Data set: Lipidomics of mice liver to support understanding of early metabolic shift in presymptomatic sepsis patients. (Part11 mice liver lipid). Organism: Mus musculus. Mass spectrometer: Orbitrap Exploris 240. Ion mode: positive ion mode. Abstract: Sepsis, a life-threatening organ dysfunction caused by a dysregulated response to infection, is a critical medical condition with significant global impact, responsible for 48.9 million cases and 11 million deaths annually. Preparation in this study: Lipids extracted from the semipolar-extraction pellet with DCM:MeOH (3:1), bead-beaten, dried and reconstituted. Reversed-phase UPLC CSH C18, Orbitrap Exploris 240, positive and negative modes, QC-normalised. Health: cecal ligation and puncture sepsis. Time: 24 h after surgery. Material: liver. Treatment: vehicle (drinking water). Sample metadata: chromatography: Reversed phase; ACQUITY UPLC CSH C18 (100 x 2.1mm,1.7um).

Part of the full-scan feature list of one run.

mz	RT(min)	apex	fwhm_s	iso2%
315.093	3.74	2.2e6	4	-
297.082	3.74	1.6e6	4	-
355.070	3.74	1.5e6	4	-
202.078	3.75	1.3e7	4	-
758.276	3.75	8.7e6	3	52
723.142	3.75	7.2e6	4	69
445.120	3.75	6.8e6	3	21
685.187	3.75	5.6e6	4	52
203.086	3.75	3.5e6	3	-
707.169	3.75	3.4e6	3	57
223.064	3.75	3.1e6	3	-
703.151	3.75	1.9e6	3	-
628.194	3.75	1.7e6	6	56
463.131	3.75	1.7e6	3	-
716.229	3.75	1.6e6	5	88
593.158	3.76	4.3e6	4	37
729.225	3.76	1.6e6	5	-
338.342	3.91	3.1e6	4	3
596.223	4.14	2.0e7	4	36
519.139	4.14	3.0e6	4	28
762.180	4.34	3.9e6	7	57
552.197	4.44	5.0e6	5	32
822.482	4.49	3.9e6	5	21
801.552	4.49	3.9e6	5	17
829.584	4.49	3.8e6	5	15
612.163	4.55	1.5e7	5	41
552.197	4.71	2.9e6	5	37
776.232	4.74	3.6e8	5	59
804.264	4.74	2.2e7	5	-
797.161	4.74	5.1e6	5	65
742.195	4.74	4.0e6	4	38
790.248	4.74	1.6e6	5	57
832.295	4.75	6.8e6	5	62
741.195	4.75	4.9e6	4	-
781.186	4.75	2.0e6	5	65
203.086	4.75	1.8e6	5	-
805.265	4.76	1.8e7	5	38
202.078	4.76	9.3e6	5	-
818.280	4.76	4.7e6	5	58
670.468	4.79	6.2e6	5	15
726.530	4.80	5.8e6	5	16
790.211	4.89	1.6e6	5	58
762.180	4.92	7.5e6	5	60
568.457	5.00	2.1e6	5	11
804.554	5.06	3.6e6	7	15
778.538	5.16	1.8e6	7	-
780.554	5.25	9.8e6	7	14
762.180	5.28	4.7e6	5	56
790.211	5.28	3.3e6	5	55
808.512	5.34	2.3e6	7	15
804.554	5.35	6.6e6	13	15
854.569	5.36	5.3e6	6	17
670.242	5.41	2.3e7	5	44
876.560	5.51	3.7e6	6	16
830.569	5.67	5.2e7	7	15
852.554	5.68	2.2e6	7	-
902.575	5.69	3.0e6	6	15
784.513	5.70	2.1e6	6	14
780.554	5.71	7.4e6	8	14
762.507	5.71	2.0e6	12	15
686.182	5.73	9.6e6	6	49
730.538	5.73	6.3e6	7	11
804.554	5.79	4.2e6	7	-
626.216	5.85	6.7e6	5	41
792.554	5.91	3.3e6	7	14
788.522	6.05	5.4e6	7	16
806.569	6.06	6.2e7	7	14
780.554	6.07	3.6e7	7	13
828.551	6.07	2.8e6	6	-
778.535	6.07	2.2e6	6	-
802.536	6.07	1.6e6	6	-
756.554	6.08	4.7e7	8	12
818.569	6.10	1.8e6	12	-
202.078	6.12	7.7e6	7	-
878.282	6.13	2.0e7	6	70
906.313	6.13	5.5e6	7	76
892.298	6.13	3.4e6	7	90
738.507	6.13	1.6e6	6	-
850.251	6.14	2.5e8	6	69
851.144	6.14	1.5e6	7	-
871.180	6.15	2.2e6	7	76
815.212	6.16	1.6e6	6	-
626.216	6.23	1.7e6	5	36
702.214	6.29	5.6e6	7	49
730.245	6.29	3.7e6	7	54
685.187	6.29	1.5e6	7	-
782.569	6.32	1.0e8	7	13
698.499	6.32	4.2e6	7	13
804.551	6.32	4.1e6	7	-
754.562	6.32	3.8e6	6	-
768.553	6.33	2.9e6	7	13
707.169	6.53	5.2e6	6	51
723.143	6.53	4.1e6	6	55
744.260	6.53	4.0e6	7	60
730.245	6.54	1.4e7	7	49
702.213	6.55	2.3e7	7	50
595.137	6.55	4.1e6	7	37
667.176	6.56	1.9e6	7	52
738.507	6.57	3.6e6	10	-
759.591	6.59	2.4e6	5	14
778.535	6.59	1.5e6	8	-
756.554	6.60	5.7e7	7	12
776.522	6.60	2.0e6	8	-
744.554	6.62	2.9e7	7	13
794.569	6.62	4.6e6	9	13
780.553	6.62	1.9e6	5	-
369.352	6.63	4.9e6	10	5
764.522	6.65	7.2e6	14	18
703.575	6.68	7.8e7	8	10
714.507	6.68	2.1e6	14	-
725.556	6.71	3.4e6	5	-
422.762	6.73	1.8e6	10	-
828.551	6.75	4.4e7	10	15
1228.323	6.75	2.8e6	6	-
1269.818	6.75	1.5e6	7	-
740.522	6.76	1.3e7	7	13
844.525	6.76	1.1e7	10	-
817.558	6.76	3.4e6	7	-
1254.329	6.76	2.2e6	7	-
928.591	6.76	1.8e6	5	-
806.569	6.77	1.9e9	7	15
202.078	6.77	1.9e7	8	-
1220.340	6.77	2.7e6	8	-
203.086	6.78	4.4e6	8	-
1231.334	6.78	4.2e6	5	-
890.522	6.78	3.2e6	11	-
201.646	6.78	2.6e6	8	-
1270.319	6.78	1.8e6	7	-
825.543	6.79	4.8e6	7	-
1255.330	6.79	3.8e6	8	-
846.530	6.79	2.4e6	10	-
770.569	6.80	6.7e6	16	-
1229.328	6.80	2.5e6	7	-
829.054	6.82	3.0e6	5	-
1255.834	6.82	2.3e6	7	-
706.539	6.83	2.6e6	7	-
896.539	6.85	2.1e6	12	-
771.573	6.86	3.2e6	14	-
738.647	6.97	4.8e6	7	11
832.585	6.99	1.9e8	8	15
854.567	6.99	9.8e6	7	15
836.544	6.99	9.2e6	7	17
870.541	6.99	2.5e6	7	25
744.260	7.16	1.9e7	7	55
792.553	7.19	1.6e6	7	-
732.554	7.21	2.1e7	12	14
536.165	7.21	3.0e6	9	40
909.545	7.21	2.7e6	7	-
925.513	7.21	1.5e6	6	-
627.535	7.24	9.0e6	7	-
793.561	7.24	2.3e6	9	-
904.591	7.25	5.2e7	6	17
623.502	7.25	2.4e6	6	-
203.081	7.25	2.4e6	8	-
802.474	7.25	1.9e6	11	-
887.564	7.27	1.3e7	7	19
793.021	7.27	2.2e6	9	-
932.620	7.27	1.7e6	5	-
858.600	7.28	1.5e7	8	18
837.611	7.28	2.6e6	8	-
930.607	7.28	1.5e6	10	-
782.569	7.29	1.6e9	8	13
202.078	7.29	2.1e7	8	-
203.086	7.29	4.0e6	8	-
1174.780	7.29	1.7e6	7	-
801.544	7.29	1.6e6	7	-
764.522	7.30	3.9e8	8	13
792.519	7.31	2.0e6	7	-
822.527	7.31	1.8e6	12	-
783.498	7.32	3.9e6	3	-
802.042	7.32	1.7e6	8	-
786.504	7.33	6.0e6	11	-
794.059	7.33	1.7e6	9	-
804.551	7.34	2.7e7	12	-
820.525	7.35	7.7e6	12	-
830.567	7.47	1.1e7	8	-
760.201	7.48	4.9e6	7	-
852.231	7.48	4.2e6	6	58
761.202	7.48	3.8e6	7	40
705.591	7.48	2.8e6	9	-
846.541	7.49	3.0e6	9	52
808.585	7.50	2.5e8	9	14
820.584	7.50	8.4e6	7	20
766.563	7.50	1.7e6	7	-
790.537	7.52	7.2e7	7	13
812.545	7.53	1.7e7	7	13
700.574	7.54	1.7e6	5	-
880.590	7.54	1.5e6	7	-
398.762	7.55	2.1e6	7	-
1148.843	7.56	6.3e6	8	-
1157.830	7.56	2.1e6	8	-
781.055	7.57	2.6e6	12	-
798.530	7.57	1.8e6	14	-
843.523	7.57	1.6e6	7	-
758.569	7.58	2.7e9	8	12
1156.322	7.58	3.8e6	7	-
202.078	7.59	2.9e7	7	-
203.086	7.59	6.3e6	7	-
835.604	7.59	3.9e6	8	-
1149.343	7.59	3.7e6	9	-
758.641	7.61	8.6e6	10	-
777.541	7.61	5.5e6	10	-
1159.336	7.61	3.4e6	8	-
1148.338	7.63	4.8e6	8	-
769.557	7.63	4.4e6	10	-
1190.821	7.63	2.2e6	5	-
776.232	7.64	4.4e6	9	64
842.522	7.64	3.7e6	11	-
1157.326	7.64	3.1e6	9	-
741.193	7.64	2.7e6	7	-
811.540	7.64	2.3e6	10	-
1182.332	7.65	2.1e6	11	-
780.551	7.66	4.3e7	14	-
796.525	7.66	1.0e7	14	-
848.541	7.68	2.2e6	8	-
700.234	7.80	7.4e6	7	49
806.567	7.81	2.3e7	10	-
820.585	7.81	2.1e7	8	14
823.545	7.81	2.7e6	10	-
762.504	7.82	5.0e6	9	-
785.492	7.82	1.6e6	10	-
784.585	7.83	3.7e8	9	14
740.522	7.84	1.1e8	8	12
834.600	7.84	1.1e7	8	16
822.540	7.84	6.0e6	9	-
1480.038	7.84	2.7e6	6	44
720.554	7.90	1.6e6	8	-
792.590	7.94	2.1e6	12	-
981.333	8.02	4.7e6	9	48
924.270	8.03	1.5e8	8	79
966.315	8.03	2.9e6	9	68
850.251	8.03	1.9e6	9	-
952.301	8.04	1.2e7	8	80
980.332	8.05	4.7e6	9	-
766.538	8.07	4.8e7	10	13
788.520	8.09	2.8e6	10	-
830.567	8.09	2.0e6	12	-
808.585	8.11	2.3e7	14	-
796.585	8.11	4.2e6	9	14
880.261	8.12	2.7e6	10	-
775.595	8.13	2.9e6	8	14
753.613	8.14	4.1e7	9	10
852.230	8.14	5.3e6	8	62
752.607	8.14	2.7e6	8	-
834.600	8.14	2.5e6	11	-
908.293	8.14	2.5e6	8	70
818.606	8.15	2.5e6	9	-
810.600	8.17	2.2e7	9	14
832.582	8.17	2.0e6	9	-
882.261	8.17	1.6e6	10	-
716.522	8.18	6.0e7	8	11
806.567	8.18	8.5e6	8	-
746.569	8.18	6.8e6	9	12
738.504	8.18	3.6e6	8	-
784.585	8.19	1.0e8	9	14
766.575	8.20	4.7e6	8	13
822.540	8.20	1.8e6	8	16
748.528	8.24	3.2e6	9	14
778.538	8.40	1.8e6	9	-
764.520	8.41	1.5e6	11	-
796.585	8.42	9.0e6	9	14
742.538	8.44	1.9e7	9	12
772.585	8.44	4.7e6	11	13
768.590	8.63	2.7e6	12	13
766.538	8.67	2.6e6	14	-
834.601	8.68	2.6e6	11	-
772.585	8.79	1.2e7	12	13
794.606	8.82	2.7e6	15	12
724.527	8.93	4.8e6	10	-
725.531	8.97	2.2e6	9	-
810.601	8.99	1.0e7	9	16
798.601	8.99	2.0e6	13	-
731.606	9.00	2.9e6	7	-
744.590	9.00	2.4e6	9	-
918.554	9.00	1.8e6	10	24
834.600	9.01	5.3e8	8	15
856.582	9.01	3.0e7	8	14
872.556	9.02	7.2e6	8	26
202.078	9.02	5.8e6	8	-
857.083	9.02	1.9e6	8	-
924.572	9.03	1.9e6	9	15
1297.879	9.03	1.5e6	4	-
834.518	9.04	1.9e6	12	-
754.538	9.05	4.5e6	9	-
734.569	9.11	3.5e7	10	11
860.616	9.11	8.7e6	11	17
756.550	9.11	2.1e6	9	-
750.543	9.11	1.5e6	15	-
810.601	9.35	5.0e6	11	-
761.679	9.41	1.5e6	10	-
760.585	9.43	5.3e8	10	12
782.567	9.43	2.8e7	10	-
798.541	9.43	6.9e6	9	17
916.548	9.43	1.9e6	9	-
850.556	9.44	2.0e6	10	13
783.068	9.44	1.8e6	8	-
844.537	9.45	2.3e6	11	23
798.599	9.45	1.5e6	10	-
730.539	9.45	1.5e6	9	-
779.559	9.45	1.5e6	10	-
760.656	9.46	2.5e6	9	-
784.574	9.48	3.6e6	10	-
818.279	9.49	1.5e7	9	58
610.184	9.52	3.0e6	10	42
895.186	9.56	1.6e6	11	-
611.608	9.61	2.6e6	8	-
576.475	9.61	2.6e6	8	15
538.519	9.62	1.3e7	9	8
520.509	9.62	9.0e6	9	-
560.501	9.62	8.6e6	9	8
1098.012	9.62	1.6e6	6	31
521.512	9.65	3.4e6	9	-
1370.094	9.65	2.1e6	5	36
821.593	9.69	1.8e6	9	-
832.582	9.70	3.2e7	12	-
848.556	9.70	8.1e6	11	-
814.535	9.70	4.1e6	11	-
810.600	9.71	7.5e8	9	14
792.554	9.71	1.1e8	9	14
833.087	9.71	1.8e6	10	-
894.555	9.71	1.5e6	14	-
786.601	9.72	6.0e7	11	13
822.091	9.72	1.8e6	8	-
202.078	9.73	6.4e6	11	-
849.560	9.73	4.4e6	11	18
815.536	9.73	2.1e6	11	-
814.610	9.74	3.1e6	10	-
808.583	9.75	2.8e6	14	-
818.568	9.80	1.7e6	10	28
836.616	9.81	2.3e7	11	15
834.219	9.81	2.0e6	9	69
894.186	9.82	5.8e6	9	71
768.554	10.06	3.4e6	9	-
1225.883	10.06	1.7e6	10	-
797.591	10.07	3.7e6	9	-
1190.889	10.07	3.4e6	6	-
1225.378	10.07	3.4e6	10	-
805.575	10.07	3.0e6	10	-
808.582	10.08	4.3e7	12	-
824.556	10.08	1.1e7	12	-
1191.388	10.08	2.2e6	8	-
1198.374	10.08	1.7e6	8	-
1201.379	10.08	1.6e6	7	-
839.569	10.08	1.5e6	10	-
786.600	10.10	1.1e9	10	14
203.086	10.10	1.8e6	10	-
412.778	10.10	1.5e6	10	-
202.078	10.11	7.1e6	10	-
870.552	10.11	3.2e6	12	-
1224.377	10.11	2.7e6	9	-
809.084	10.12	3.7e6	10	-
1190.390	10.12	2.0e6	8	-
1198.874	10.13	2.4e6	8	-
825.559	10.14	5.0e6	12	-
718.538	10.14	3.2e6	13	-
876.570	10.14	2.3e6	14	-
812.616	10.20	2.2e7	12	15
774.253	10.38	4.3e6	10	56
862.251	10.40	3.0e6	8	64
834.220	10.42	1.5e7	10	69
848.616	10.43	8.5e6	9	18
817.192	10.43	1.5e6	9	-
790.535	10.45	1.1e7	12	13
774.601	10.45	1.8e6	10	16
768.553	10.46	2.5e8	10	13
806.506	10.46	3.1e6	10	15
1026.319	10.47	5.4e6	13	-
1028.320	10.47	4.7e6	12	-
841.644	10.47	2.2e6	10	-
1030.317	10.47	1.5e6	12	-
202.078	10.48	4.4e6	11	-
1054.351	10.49	5.1e6	11	97
998.289	10.50	8.5e7	10	89
680.480	10.50	2.3e7	9	13
1029.319	10.50	2.8e6	13	-
1040.333	10.50	1.8e6	12	-
1058.350	10.50	1.7e6	11	-
736.543	10.51	6.1e7	10	14
663.454	10.51	3.9e7	9	12
706.496	10.51	2.3e6	9	-
744.553	10.51	1.9e6	13	16
722.527	10.52	1.0e7	10	13
1027.321	10.52	4.9e6	12	-
710.518	10.52	3.8e6	10	-
764.575	10.52	3.1e6	9	15
750.559	10.52	1.8e6	10	-
1398.989	10.52	1.5e6	7	43
685.436	10.54	4.8e6	10	12
708.511	10.55	2.8e7	10	-
794.569	10.56	4.9e6	10	16
701.409	10.58	3.7e6	9	14
634.541	10.87	2.7e6	9	10
639.496	10.88	3.1e6	9	10
655.470	10.88	2.8e6	9	14
662.572	10.88	1.5e6	8	11
774.601	10.89	2.9e6	13	15
836.616	10.90	4.2e6	11	17
766.536	10.90	1.6e6	12	-
744.554	10.91	2.0e7	11	12
812.616	10.92	2.9e7	11	14
